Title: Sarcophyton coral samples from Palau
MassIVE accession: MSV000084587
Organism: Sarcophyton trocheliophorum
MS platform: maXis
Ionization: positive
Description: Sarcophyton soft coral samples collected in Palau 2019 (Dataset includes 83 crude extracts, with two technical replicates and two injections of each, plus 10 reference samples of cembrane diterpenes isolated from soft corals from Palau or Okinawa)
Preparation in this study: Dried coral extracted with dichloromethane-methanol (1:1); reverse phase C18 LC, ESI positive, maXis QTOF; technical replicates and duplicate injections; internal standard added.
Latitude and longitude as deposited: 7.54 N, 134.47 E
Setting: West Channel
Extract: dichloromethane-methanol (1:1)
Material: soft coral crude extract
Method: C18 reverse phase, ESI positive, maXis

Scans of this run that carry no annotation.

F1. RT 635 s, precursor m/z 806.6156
(184.051,1); (343.211,2); (383.357,1); (437.192,1); (499.344,2); (500.337,2); (505.388,1); (653.554,1); (741.578,2); (787.605,1); (802.599,1); (803.611,10); (803.715,1); (804.605,8); (806.614,100)

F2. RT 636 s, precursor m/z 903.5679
(503.239,10); (504.240,6); (521.249,5); (522.256,4); (537.246,18); (538.254,34); (539.258,11); (565.243,25); (566.245,11); (581.271,12); (606.244,4); (607.257,20); (608.256,5); (624.261,8); (625.266,88); (626.268,37); (627.279,9); (799.554,5); (885.558,29); (886.563,15); (887.558,5); (903.568,100)

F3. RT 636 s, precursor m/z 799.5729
(184.051,40); (185.056,4); (327.221,2); (495.341,2); (499.360,3); (511.319,3); (513.337,25); (514.339,7); (515.342,2); (560.502,4); (561.503,3); (625.542,2); (737.553,2); (783.589,3); (795.849,2); (796.178,3); (796.527,9); (796.613,4); (797.528,3); (797.565,3); (797.626,4); (799.572,100)

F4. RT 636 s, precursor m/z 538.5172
(252.253,9); (264.254,100); (265.257,21); (266.255,3); (282.266,21); (283.269,5); (536.609,12)

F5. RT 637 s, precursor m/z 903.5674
(503.243,14); (504.247,7); (521.252,10); (537.246,17); (538.253,41); (539.259,13); (565.245,30); (566.249,13); (581.274,17); (582.278,3); (606.251,4); (607.253,20); (608.251,12); (624.261,9); (625.266,100); (626.266,38); (627.267,7); (799.556,3); (885.556,29); (886.553,15); (887.581,5); (903.568,91)

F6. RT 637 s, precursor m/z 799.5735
(167.954,2); (184.051,24); (185.055,1); (327.223,1); (433.291,1); (495.343,2); (499.353,1); (511.324,3); (512.326,1); (513.338,26); (514.342,6); (515.345,2); (783.582,1); (795.852,2); (796.181,3); (796.526,6); (796.625,5); (797.524,3); (797.634,2); (799.573,100)

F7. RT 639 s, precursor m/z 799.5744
(184.052,47); (185.058,2); (327.218,2); (511.316,6); (513.336,31); (514.335,5); (515.341,3); (796.186,4); (796.524,15); (796.630,4); (796.840,1); (797.536,7); (797.627,6); (799.573,100)

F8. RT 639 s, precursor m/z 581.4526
(269.173,10); (270.177,3); (277.199,7); (282.268,4); (325.204,7); (327.219,100); (328.222,24); (579.446,5); (581.451,14)

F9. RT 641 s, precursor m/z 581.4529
(137.105,5); (209.061,5); (269.176,5); (270.298,3); (277.198,4); (281.280,4); (282.264,8); (323.183,4); (325.199,7); (326.199,6); (327.218,100); (328.224,24); (329.199,6); (353.383,3); (511.371,3); (515.439,5); (542.535,3); (578.663,7); (579.340,4); (579.440,10); (581.454,33)

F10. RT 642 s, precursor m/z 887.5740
(531.235,11); (532.241,5); (548.241,4); (549.249,8); (559.233,10); (590.252,4); (591.260,100); (592.262,44); (593.266,8); (608.263,15); (609.270,52); (610.274,20); (611.279,4); (869.564,9); (870.562,8); (887.574,27)

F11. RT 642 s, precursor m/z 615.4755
(65.943,2); (101.069,1); (125.101,1); (135.088,1); (198.129,3); (269.169,4); (293.147,1); (311.231,2); (326.136,1); (327.219,2); (345.226,1); (355.188,2); (357.200,1); (359.220,2); (360.220,1); (553.461,1); (595.431,1); (598.471,1); (612.474,1); (612.522,3); (613.461,7); (615.476,100)

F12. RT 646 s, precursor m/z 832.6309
(124.058,1); (158.938,1); (163.049,1); (210.163,1); (226.933,1); (498.318,1); (529.338,1); (549.347,1); (707.493,1); (709.508,1); (766.566,1); (829.624,4); (830.042,1); (830.107,2); (830.621,4); (830.753,1); (831.117,5); (832.631,100)

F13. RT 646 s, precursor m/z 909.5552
(511.244,4); (537.224,35); (538.225,7); (555.238,22); (556.243,4); (581.214,16); (582.216,5); (587.262,14); (588.271,9); (591.254,4); (599.228,3); (613.242,21); (614.247,7); (628.240,4); (629.236,6); (630.259,3); (631.253,100); (632.256,39); (633.262,6); (905.570,3); (909.556,90)

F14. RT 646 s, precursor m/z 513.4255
(102.060,1); (163.050,2); (228.210,1); (256.247,23); (257.254,4); (258.255,2); (280.247,1); (283.250,19); (284.249,3); (311.295,2); (356.379,8); (357.386,2); (387.202,1); (510.584,2); (511.221,2); (511.581,1); (513.424,100)

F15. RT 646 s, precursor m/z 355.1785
(335.135,6); (353.164,16); (355.175,100)

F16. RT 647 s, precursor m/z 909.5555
(537.224,26); (538.228,11); (555.236,21); (556.238,9); (581.214,17); (582.214,7); (587.259,16); (588.266,4); (613.241,20); (614.242,10); (628.235,4); (629.232,6); (630.241,4); (631.253,100); (632.255,36); (633.258,10); (909.553,93)

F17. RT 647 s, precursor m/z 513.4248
(102.058,4); (227.164,4); (228.216,5); (256.209,3); (256.248,47); (257.253,14); (274.257,4); (282.264,3); (283.250,50); (284.256,6); (311.279,9); (356.381,8); (357.380,3); (511.592,3); (513.424,100)

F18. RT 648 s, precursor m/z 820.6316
(146.957,1); (496.317,1); (753.557,1); (759.528,2); (760.533,1); (817.605,1); (817.684,1); (818.605,2); (818.687,1); (820.632,100)

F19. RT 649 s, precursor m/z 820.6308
(146.957,1); (635.537,1); (759.531,1); (760.533,1); (817.600,1); (818.623,2); (820.631,100)

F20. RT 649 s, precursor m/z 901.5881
(531.241,12); (532.244,6); (559.234,11); (560.234,6); (563.263,14); (564.268,6); (590.247,3); (591.260,100); (592.261,41); (593.267,13); (607.259,8); (609.238,6); (622.276,9); (623.287,36); (624.286,12); (625.264,10); (626.266,6); (869.557,16); (870.565,8); (871.566,6); (885.559,4); (901.587,32)

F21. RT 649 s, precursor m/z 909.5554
(537.225,24); (538.225,11); (555.235,18); (556.237,9); (569.251,3); (581.219,18); (582.218,7); (587.263,17); (588.262,7); (609.235,8); (610.239,6); (613.240,21); (614.243,6); (627.239,4); (628.246,6); (629.234,4); (630.238,3); (631.253,100); (632.255,42); (633.257,10); (634.255,3); (909.555,92)

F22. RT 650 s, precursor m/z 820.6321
(146.955,1); (390.337,1); (496.319,1); (613.552,1); (635.538,1); (759.532,2); (760.539,1); (817.611,1); (817.714,1); (818.618,2); (820.632,100)

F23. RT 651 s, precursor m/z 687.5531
(303.258,3); (331.252,24); (332.259,7); (341.295,4); (359.289,6); (405.290,4); (421.324,5); (475.379,5); (517.386,9); (518.386,8); (557.416,22); (558.420,13); (667.543,5); (669.545,73); (670.547,28); (671.552,5); (672.550,4); (684.525,6); (684.611,4); (685.439,18); (685.545,15); (687.558,100)

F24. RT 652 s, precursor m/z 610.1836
(73.011,12); (149.019,22); (167.033,8); (221.066,17); (225.024,9); (239.077,32); (240.082,12); (266.985,18); (267.991,9); (281.038,14); (284.998,40); (285.996,13); (299.048,51); (300.055,11); (344.966,8); (355.060,100); (356.061,39); (357.055,21); (400.980,13); (415.030,16); (608.506,9); (608.676,14)

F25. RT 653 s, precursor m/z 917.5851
(300.153,4); (343.214,6); (551.264,100); (552.266,56); (553.272,12); (561.213,4); (577.357,5); (579.265,4); (591.250,6); (606.246,3); (607.251,4); (638.263,3); (639.284,46); (640.279,19); (641.276,14); (642.270,5); (830.581,8); (831.582,6); (885.566,7); (886.557,4); (917.583,46)

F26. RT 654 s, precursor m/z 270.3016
(83.052,4); (102.096,5); (105.039,5); (107.053,5); (114.099,2); (119.054,4); (131.058,2); (133.073,6); (135.092,4); (147.087,2); (160.091,2); (171.098,2); (175.126,2); (184.183,2); (186.200,45); (187.127,2); (187.207,4); (226.237,12); (254.226,2); (268.249,3); (270.301,100)

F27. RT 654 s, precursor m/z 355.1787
(161.064,7); (217.099,5); (237.097,6); (353.137,8); (353.162,11); (355.180,100)

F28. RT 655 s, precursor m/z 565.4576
(95.053,5); (107.054,5); (109.070,5); (119.057,5); (121.071,4); (123.088,4); (147.091,7); (163.125,5); (171.093,4); (173.109,6); (262.234,9); (263.242,5); (269.210,5); (282.268,8); (309.208,100); (310.211,31); (310.299,4); (327.226,5); (499.353,6); (562.402,4); (563.443,6); (565.456,30)

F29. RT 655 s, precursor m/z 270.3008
(81.035,2); (93.034,2); (95.051,3); (97.067,2); (102.096,3); (105.037,5); (107.055,3); (119.058,2); (121.069,3); (133.071,3); (147.091,3); (159.091,2); (173.110,2); (184.188,3); (185.191,4); (186.200,38); (187.121,2); (187.204,4); (199.126,2); (226.235,6); (268.251,3); (270.302,100)

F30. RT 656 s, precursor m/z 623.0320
(245.922,4); (269.925,5); (309.205,4); (331.944,6); (333.933,5); (351.947,8); (353.947,8); (393.964,16); (413.968,8); (415.964,9); (455.985,14); (475.990,18); (477.985,22); (478.984,4); (540.003,74); (541.007,9); (555.432,5); (558.016,26); (559.016,3); (621.471,4); (621.508,4); (623.031,100)
